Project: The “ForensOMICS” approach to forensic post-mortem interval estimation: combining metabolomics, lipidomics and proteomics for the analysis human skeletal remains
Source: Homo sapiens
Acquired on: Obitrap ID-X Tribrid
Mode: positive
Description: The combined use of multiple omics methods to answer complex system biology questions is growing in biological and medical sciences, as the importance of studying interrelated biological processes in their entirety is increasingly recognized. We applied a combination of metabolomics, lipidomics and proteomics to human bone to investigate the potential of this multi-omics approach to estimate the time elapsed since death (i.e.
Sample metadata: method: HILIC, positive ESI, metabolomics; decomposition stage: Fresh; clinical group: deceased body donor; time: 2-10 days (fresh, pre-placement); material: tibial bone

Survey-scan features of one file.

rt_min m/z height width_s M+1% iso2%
7.13 622.103 6.4e4 26 - -
7.14 329.228 7.7e4 5 - -
7.14 173.462 6.7e4 2 - -
7.15 427.813 1.6e5 3 - -
7.15 428.797 1.0e5 3 - -
7.15 489.805 2.3e5 23 - -
7.15 521.771 2.3e5 17 - -
7.15 410.787 1.8e5 3 - -
7.15 784.349 1.1e5 4 42 -
7.15 659.313 7.6e4 5 34 -
7.15 412.783 6.9e4 3 - -
7.15 488.821 6.0e4 16 - -
7.16 302.206 6.0e4 8 - -
7.17 573.298 6.4e4 5 - -
7.19 173.139 1.1e5 4 - -
7.20 369.176 1.1e5 14 - -
7.20 183.112 6.8e4 5 - -
7.20 113.070 6.0e4 5 - -
7.20 263.138 6.0e4 4 - -
7.21 425.214 1.1e5 5 - -
7.21 499.250 5.9e4 6 - -
7.25 118.086 2.3e5 54 - -
7.25 181.025 1.1e5 3 - -
7.25 183.023 6.1e4 4 - -
7.26 349.182 7.1e4 8 - -
7.26 175.023 6.1e4 3 - -
7.28 330.165 1.9e5 5 12 -
7.28 534.051 1.4e5 2 - -
7.28 270.107 1.4e5 5 - -
7.28 712.506 1.3e5 2 - -
7.28 346.183 1.2e5 4 - -
7.28 756.533 1.1e5 2 - -
7.28 473.234 9.5e4 4 - -
7.28 644.406 8.4e4 3 - -
7.28 312.154 8.2e4 5 - -
7.28 614.450 7.4e4 5 - -
7.28 812.566 7.0e4 4 - -
7.28 724.516 6.9e4 4 - -
7.28 768.542 6.8e4 5 57 -
7.28 622.443 6.6e4 4 - -
